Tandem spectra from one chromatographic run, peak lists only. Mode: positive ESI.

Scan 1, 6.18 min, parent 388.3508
79.0220	2
85.0690	3
95.0553	1
103.0254	4
105.0413	100
106.0448	10
109.0741	1
121.0384	2
122.0425	1
122.0703	25
123.0730	4
148.9991	2
284.2830	6
386.2600	1
388.3504	48

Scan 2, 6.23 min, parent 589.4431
127.0114	1
188.0475	1
199.0767	1
246.1698	1
337.1525	1
420.2259	1
421.2346	1
449.2667	1
452.2136	1
463.2984	1
464.3047	1
475.2445	1
492.2126	1
501.2238	1
503.2404	28
504.2455	5
505.2219	1
521.2856	1
547.2681	1
549.2844	12
550.2858	3
561.2831	1
565.2791	2
566.2850	1
587.4311	1
589.4428	100

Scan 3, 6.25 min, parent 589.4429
127.0111	1
171.0430	1
188.0475	1
199.0770	1
246.1700	1
337.1538	1
421.2314	1
452.2174	1
463.3013	1
492.2104	1
503.2412	16
504.2451	3
505.2226	1
521.2870	1
549.2848	7
550.2864	1
561.2836	1
565.2802	1
587.4309	1
589.4425	100

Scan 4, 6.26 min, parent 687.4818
169.0269	4
197.0595	4
223.0459	5
355.0606	10
357.2344	4
359.0211	7
375.1699	4
389.1851	5
401.2607	6
403.2071	5
473.2842	26
474.2878	8
487.3018	6
494.3787	3
501.3140	4
515.3358	4
529.3511	3
543.3615	6
552.2950	4
585.3752	100
586.3787	38
587.3857	8
595.2801	5
596.2847	10
611.3069	3
613.4067	43
614.4100	18
615.4136	4
643.2806	4
652.3093	7
669.2513	4
669.4727	11
670.4722	5
684.3401	11
685.4620	5
687.4810	81

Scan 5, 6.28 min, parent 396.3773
69.0353	7
71.0511	9
81.0380	5
83.0540	12
85.0696	4
88.0806	5
95.0556	8
97.0717	10
98.0307	3
105.0426	3
109.0367	3
109.0731	10
111.0890	11
114.0653	3
116.0792	5
121.0375	3
123.0906	12
125.1075	3
137.1086	5
144.0780	3
156.1161	5
170.1331	4
182.1343	10
196.1510	5
224.1865	3
238.1999	3
308.2833	5
322.2975	2
350.3664	4
376.2951	7
377.2980	3
378.3654	100
379.3689	28
380.3726	6
394.3549	11
396.3773	25

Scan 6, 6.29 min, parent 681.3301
465.2249	13
466.2279	4
479.2411	4
480.2488	15
481.2516	5
503.2417	19
504.2451	7
549.2847	44
550.2876	17
551.2907	3
559.2693	21
560.2720	9
575.2650	11
576.2689	7
577.2774	3
580.3032	2
587.2662	4
593.2758	100
594.2791	42
595.2820	8
607.2930	2
608.2985	22
609.3030	10
610.3052	2
621.3067	3
622.3129	2
633.3078	13
634.3104	5
635.2913	4
636.2893	2
649.3027	33
650.3060	16
651.3096	4
678.5060	4
679.3500	13
681.3300	63

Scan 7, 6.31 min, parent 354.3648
88.0449	2
102.0625	2
116.0801	1
121.0386	1
144.1149	1
158.1320	2
172.1482	1
228.2175	1
284.2828	42
285.2874	8
286.2894	1
312.3181	1
354.3647	100

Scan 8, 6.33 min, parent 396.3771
69.0361	5
71.0517	6
81.0375	10
83.0542	15
85.0698	5
88.0814	4
95.0551	13
97.0716	14
109.0357	4
109.0735	11
111.0891	7
112.0484	3
114.0641	5
116.0795	6
123.0902	10
124.0494	3
125.1066	4
137.1086	4
147.0930	3
151.1271	3
156.1160	4
168.1179	4
170.1332	6
182.1346	11
196.1524	6
200.1464	3
224.1832	3
238.1997	3
266.2327	4
291.2533	4
308.2841	6
378.3655	100
379.3696	28
380.3735	4
394.3569	16
396.3769	23

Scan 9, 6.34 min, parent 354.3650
88.0446	2
102.0621	2
116.0805	1
130.0980	1
144.1148	1
158.1322	1
172.1486	1
186.1660	1
284.2829	43
285.2862	7
286.2903	1
312.3173	1
354.3647	100

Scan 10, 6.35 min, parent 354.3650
74.0260	1
88.0445	2
88.0812	1
100.0463	1
102.0622	2
116.0799	1
121.0388	1
130.0971	1
144.1147	1
158.1318	1
172.1486	1
284.2829	46
285.2860	9
286.2910	1
312.3142	1
354.3651	100

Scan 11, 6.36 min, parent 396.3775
69.0353	7
71.0513	8
81.0378	10
83.0547	10
85.0699	5
95.0556	18
97.0702	10
105.0400	5
107.0583	4
109.0734	16
110.0316	6
111.0892	8
112.0495	6
114.0639	5
116.0789	4
121.0385	4
121.0735	5
123.0548	8
124.0484	5
134.0700	7
137.0727	4
147.0933	4
156.1151	5
170.1359	6
182.1329	10
196.1503	6
238.2010	4
252.2176	5
308.2840	8
350.3666	4
355.3667	4
378.3666	100
379.3711	25
394.3057	6
394.3587	34
396.3773	26

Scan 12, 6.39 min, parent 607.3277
170.1321	1
198.1677	1
254.2343	6
398.2753	3
423.3578	4
433.2313	2
434.2516	2
446.2054	1
447.2143	2
449.2275	3
460.2222	5
461.2303	10
462.2335	4
473.2338	2
503.2424	6
504.2444	2
517.2597	4
518.2579	1
533.2523	5
534.2591	2
549.2488	2
550.2936	3
551.2948	2
561.2847	100
562.2882	42
563.2924	10
564.2997	2
565.2510	1
578.2886	2
579.2950	4
579.3284	4
580.3256	1
604.4625	11
605.3119	2
605.4451	8
607.3272	91

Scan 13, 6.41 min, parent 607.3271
254.2325	5
398.2792	1
423.3564	4
433.2333	2
434.2442	2
447.2170	2
449.2286	4
450.2328	1
460.2237	5
461.2279	11
462.2349	4
503.2457	3
504.2438	1
517.2618	2
533.2501	4
534.2569	2
549.2463	1
550.2904	3
551.2989	2
561.2850	100
562.2885	41
563.2932	8
564.2985	1
578.2902	2
579.2979	3
579.3257	3
580.3338	2
604.4627	10
605.4602	4
607.3273	75

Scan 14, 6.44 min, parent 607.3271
105.0417	1
170.1320	3
184.1509	2
198.1673	3
254.2331	10
255.2362	1
398.2735	2
423.3529	3
433.2350	1
434.2514	2
447.2133	1
449.2301	3
460.2206	5
461.2279	9
462.2336	4
503.2416	2
504.2463	1
517.2588	1
533.2513	4
534.2519	1
535.2633	1
538.3577	1
549.2462	1
550.2897	3
551.2956	2
561.2847	100
562.2870	34
563.2903	9
578.2894	2
579.2946	2
579.3323	3
603.4579	3
604.4632	21
604.5797	1
605.4617	8
607.3272	56

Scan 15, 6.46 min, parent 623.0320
254.2332	5
268.2503	16
269.2538	4
287.9359	4
289.9318	6
331.9445	10
351.9513	6
353.9473	4
370.2515	25
371.2539	6
393.9637	20
395.9600	4
413.9712	12
415.9662	11
455.9827	15
457.9789	5
475.9896	17
477.9859	32
478.9828	4
540.0040	81
541.0054	10
558.0145	27
559.0209	4
623.0320	100

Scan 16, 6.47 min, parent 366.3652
83.0540	2
88.0452	1
95.0553	1
97.0356	1
97.0708	2
100.0462	1
105.0410	3
111.0893	1
121.0739	1
128.1162	1
130.1329	17
131.1369	2
132.0398	1
142.0990	2
156.1167	3
170.1354	1
184.1496	1
198.1681	4
200.1786	1
212.1837	4
226.2007	3
237.0999	1
240.2178	2
245.1005	1
254.2361	1
256.2465	1
268.2501	2
282.2657	1
284.2827	9
285.2880	3
298.3003	4
299.3012	1
310.2969	1
311.3055	1
364.3486	1
366.3649	100

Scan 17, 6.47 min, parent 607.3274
105.0428	2
149.1077	1
156.1139	1
170.1333	3
184.1480	2
198.1667	2
223.1882	1
254.2342	12
255.2380	1
433.2370	1
446.2063	1
447.2132	1
449.2267	3
450.2332	2
460.2226	5
461.2287	9
462.2304	3
474.2369	1
533.2529	4
534.2611	1
550.2884	3
551.2988	2
561.2847	100
562.2874	42
563.2910	9
564.2983	2
578.2878	2
579.2955	2
579.3278	2
580.3005	1
580.3399	1
603.4634	2
604.4634	31
604.5879	1
605.4639	9
607.3276	49

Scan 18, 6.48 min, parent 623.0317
254.2337	5
268.2503	5
289.9325	4
331.9447	11
351.9514	8
353.9475	4
370.2514	20
371.2549	5
393.9638	19
413.9721	11
415.9671	11
455.9832	17
457.9804	7
475.9898	18
477.9857	34
540.0042	90
541.0067	9
558.0143	28
623.0311	100

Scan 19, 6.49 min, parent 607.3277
105.0416	3
109.0731	2
149.1091	1
156.1155	2
170.1319	4
184.1489	4
198.1674	4
223.1882	2
254.2343	17
255.2383	2
332.2464	2
376.2372	3
433.2336	2
434.2466	1
449.2278	3
460.2194	6
461.2277	9
462.2352	4
477.2259	2
503.2395	2
517.2563	2
533.2524	3
533.2940	2
550.2953	2
561.2854	100
562.2882	42
563.2900	8
578.2875	4
579.3240	3
580.3352	2
603.4532	4
604.4625	60
604.5829	4
605.4633	18
605.5897	2
607.3265	47

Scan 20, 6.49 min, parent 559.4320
105.0424	1
123.0130	1
156.1146	1
191.0888	1
293.1267	1
402.3663	5
403.3666	1
419.2703	1
420.2739	1
433.2911	1
535.2665	1
557.4167	2
559.4314	100

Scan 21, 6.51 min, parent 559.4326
105.0414	1
112.0216	1
127.0117	1
156.1157	1
293.1254	1
402.3654	2
403.3687	1
419.2701	1
433.2938	1
450.3891	1
535.2738	1
535.3046	1
556.4395	1
557.4175	2
559.4308	100

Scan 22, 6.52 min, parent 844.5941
109.0730	1
116.0430	2
254.2303	1
307.2510	1
323.2493	1
337.2084	1
338.2155	1
338.2552	1
362.2245	1
375.2445	1
457.2950	1
475.3038	1
489.3171	1
505.2214	1
506.2213	1
507.3273	22
508.3290	6
509.3347	1
535.2823	1
567.2202	2
568.2231	1
588.3956	6
589.4025	2
605.3745	1
717.4608	2
731.4734	1
765.1772	1
825.1887	2
826.1884	1
827.2073	1
828.2111	1
841.4538	1
841.5545	2
842.4698	1
842.5648	2
844.5945	100

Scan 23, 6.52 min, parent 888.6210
105.0406	1
116.0449	2
156.1153	1
179.0865	1
210.1310	7
211.1344	1
254.2332	2
307.2542	1
337.2042	1
338.2630	2
339.2622	2
399.1960	1
400.2844	2
436.2501	1
503.2453	1
515.4102	1
531.2396	1
533.2432	1
551.3526	16
552.3588	5
553.3644	1
565.2499	1
578.2891	1
591.2604	2
592.2576	1
605.2681	1
609.2653	2
610.2708	1
634.3752	3
635.2864	1
761.4856	4
762.4915	2
885.5939	5
885.7743	1
886.6035	5
888.6213	100

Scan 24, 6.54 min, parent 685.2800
254.2337	6
311.2863	3
374.2585	4
436.3011	2
493.1775	4
495.1702	2
507.1925	3
519.1944	2
537.2047	3
549.2001	3
557.2530	3
575.2651	4
576.2675	2
583.2497	3
584.2486	3
585.2490	5
593.2305	88
594.2351	35
595.2308	30
596.2343	9
611.2374	3
621.2253	32
622.2276	15
623.2247	14
624.2228	3
639.2366	6
640.2418	2
649.3019	5
650.3041	3
667.2697	100
668.2720	44
669.2682	40
670.2709	14
682.4673	3
683.4811	5
685.2783	53

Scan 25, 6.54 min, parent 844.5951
98.0310	1
116.0432	2
254.2334	1
307.2522	1
323.2503	1
337.2078	1
338.2602	1
339.2626	1
416.1494	1
434.2504	1
457.3075	1
489.3180	1
505.2271	1
507.3266	20
508.3336	7
509.3262	1
535.2687	1
567.2219	2
568.2244	1
588.3989	5
589.4041	2
605.3732	1
717.4551	3
718.4529	1
731.4783	1
841.4595	1
841.5313	2
841.5675	2
842.4818	1
842.5701	2
842.6266	2
844.5938	100

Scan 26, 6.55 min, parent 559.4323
105.0428	2
121.0389	1
123.0536	1
124.0594	1
127.0120	1
135.0915	1
156.1176	1
191.0879	1
293.1214	1
294.1303	1
309.2445	1
419.2736	2
433.2890	1
435.2530	1
507.2724	1
535.2662	1
535.3043	1
540.4151	1
556.4229	1
557.4195	3
559.4315	100

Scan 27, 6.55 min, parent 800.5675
116.0429	1
172.0762	1
254.2332	1
307.2527	1
329.1510	1
373.2238	1
463.2991	30
464.3047	8
465.3003	1
504.2443	1
522.2397	1
524.1953	1
561.3389	1
603.3906	1
673.4302	2
674.4326	1
687.4417	2
701.4709	1
797.4551	1
797.5424	2
798.3780	1
798.5438	3
800.5673	100

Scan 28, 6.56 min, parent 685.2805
254.2347	4
374.2597	4
493.1767	4
494.1808	3
507.1891	3
519.1901	3
520.1687	2
520.1915	2
537.2025	3
549.2020	2
557.2528	4
565.2006	2
575.2603	3
576.2718	3
583.2482	3
585.2501	4
586.2547	2
593.2318	83
594.2342	35
595.2316	32
596.2324	10
597.2425	3
621.2273	34
622.2309	15
623.2266	13
624.2296	5
639.2390	3
649.3013	4
650.3107	2
667.2692	100
668.2726	46
669.2689	38
670.2712	12
671.2755	3
683.4811	3
685.2803	29

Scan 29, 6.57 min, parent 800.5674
116.0444	1
254.2331	1
307.2567	1
325.2642	1
463.2994	32
464.3015	9
465.3027	1
561.3370	1
673.4306	2
674.4346	1
687.4500	1
797.4581	1
797.5314	2
798.3889	1
798.5421	1
800.5682	100

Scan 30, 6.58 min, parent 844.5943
116.0440	1
210.1290	1
254.2352	1
307.2534	1
308.2576	1
323.2511	1
337.2108	1
338.2114	1
339.2611	1
400.2873	1
401.2675	1
503.2354	1
505.2189	2
506.2262	1
507.3267	19
508.3301	5
509.3325	1
535.2679	1
566.2472	1
567.2214	3
568.2241	1
570.2456	1
588.3946	2
605.3588	1
703.4373	1
717.4580	4
718.4614	1
811.4850	1
841.4685	1
841.5676	3
842.5018	1
842.5677	4
844.5948	100

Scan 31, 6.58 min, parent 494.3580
96.0501	4
105.0415	68
114.1037	5
120.9389	8
121.0390	5
123.0889	7
153.0776	4
165.0710	4
165.1082	5
172.0535	30
179.0981	4
179.1350	15
183.0918	6
211.1297	5
216.0462	100
217.0492	15
233.0799	7
236.1820	5
251.0869	4
254.1976	17
345.2055	11
357.3208	5
375.3351	6
376.3557	5
381.3055	12
425.2905	5
445.3720	7
457.3363	8
463.4247	13
479.4013	12
480.4070	5
491.3687	12
491.4121	5
492.3639	14
492.4463	4
494.3568	7

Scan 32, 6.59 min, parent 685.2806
374.2589	2
493.1783	5
494.1819	2
495.1736	2
507.1888	3
519.1931	3
520.1684	2
537.2052	2
547.1895	2
557.2542	4
575.2668	3
576.2681	2
583.2482	2
585.2491	4
586.2560	3
593.2309	86
594.2348	38
595.2306	32
596.2321	10
597.2374	2
612.2473	2
621.2255	36
622.2298	14
623.2255	13
624.2294	4
639.2396	4
641.2340	2
649.3019	3
650.3058	2
667.2686	100
668.2724	49
669.2675	40
670.2706	13
671.2742	2
683.4751	2
685.2804	28

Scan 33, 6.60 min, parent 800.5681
254.2324	1
307.2502	1
325.2615	1
463.2994	31
464.3026	8
465.3103	1
522.2487	1
561.3360	1
659.4110	1
673.4293	3
674.4359	1
687.4451	1
797.5403	1
798.5420	2
800.5678	100

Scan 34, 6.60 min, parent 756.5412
254.2354	1
285.1191	1
325.2625	1
373.2284	2
376.1938	1
401.2573	1
419.2719	51
420.2758	13
421.2775	2
495.2878	6
496.2961	2
497.3055	1
517.3106	3
559.2693	1
565.2801	6
566.2834	3
567.2924	1
619.2877	1
626.4399	11
627.4420	5
628.4485	1
629.4007	4
630.4049	1
635.2833	2
636.2988	1
643.4183	2
652.3663	2
657.4330	1
681.3705	1
703.3736	1
712.3871	2
713.3895	1
753.5346	25
754.4050	1
754.5377	15
756.5410	100

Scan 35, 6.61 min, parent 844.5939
98.0293	1
105.0448	1
116.0449	2
148.0872	1
163.0910	1
194.0984	1
210.1323	2
307.2520	2
337.1982	2
338.2175	1
339.2205	1
341.1919	1
380.1726	1
434.2440	1
505.2193	4
506.2274	2
507.3272	21
508.3305	6
509.3356	2
533.3571	1
535.2674	1
565.2458	1
567.2194	7
568.2254	2
569.2299	1
570.2408	2
588.3954	1
605.3572	1
703.4374	3
717.4555	6
718.4657	1
841.4558	2
841.5643	4
842.4907	1
842.5728	6
844.5944	100

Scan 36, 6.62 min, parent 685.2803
493.1772	4
494.1814	2
507.1921	3
519.1929	3
520.1680	2
520.1926	2
537.2025	2
547.1891	2
549.1993	2
557.2540	1
565.2050	2
575.2653	3
576.2690	2
577.2354	2
577.2770	2
583.2467	2
585.2495	3
586.2552	2
593.2307	84
594.2341	35
595.2308	34
596.2340	11
597.2371	2
610.2734	1
621.2271	36
622.2298	15
623.2260	15
624.2288	4
639.2399	3
649.3039	2
667.2690	100
668.2720	49
669.2679	39
670.2698	12
671.2729	2
685.2799	22

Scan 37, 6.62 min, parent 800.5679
116.0433	1
122.0704	1
254.2314	1
337.2074	1
463.2997	32
464.3033	8
465.3044	1
494.3813	1
522.2408	1
561.3447	1
673.4299	3
674.4341	1
797.5303	1
798.5477	1
800.5672	100

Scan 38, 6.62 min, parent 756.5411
105.0416	1
307.2542	1
311.2478	1
376.1956	1
419.2716	48
420.2748	12
421.2788	2
445.2941	1
495.2902	5
496.2932	1
497.3044	1
517.3092	1
559.2675	1
565.2800	5
566.2850	2
567.2921	1
603.2581	1
619.2945	1
626.4400	5
627.4437	2
629.4026	4
630.4067	1
635.2869	2
636.2891	1
643.4212	1
652.3674	1
653.3657	1
681.3685	1
682.3721	1
712.3879	2
713.3917	1
741.5324	1
753.5297	15
754.4052	1
754.5366	9
756.5405	100

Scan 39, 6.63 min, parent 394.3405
134.0718	13
135.0749	1
268.1703	1
322.2424	2
323.2498	3
324.2522	1
394.3399	100

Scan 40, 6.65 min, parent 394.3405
134.0717	13
135.0743	1
322.2424	2
323.2503	3
324.2540	1
394.3402	100

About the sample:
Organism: Lyngbya sp.
Mass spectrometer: impact HD
Material: cyanobacterial biomass
Setting: Puerto Rico
Extract: dichloromethane-methanol (2:1)
Title: Moorena bouillonii extracts
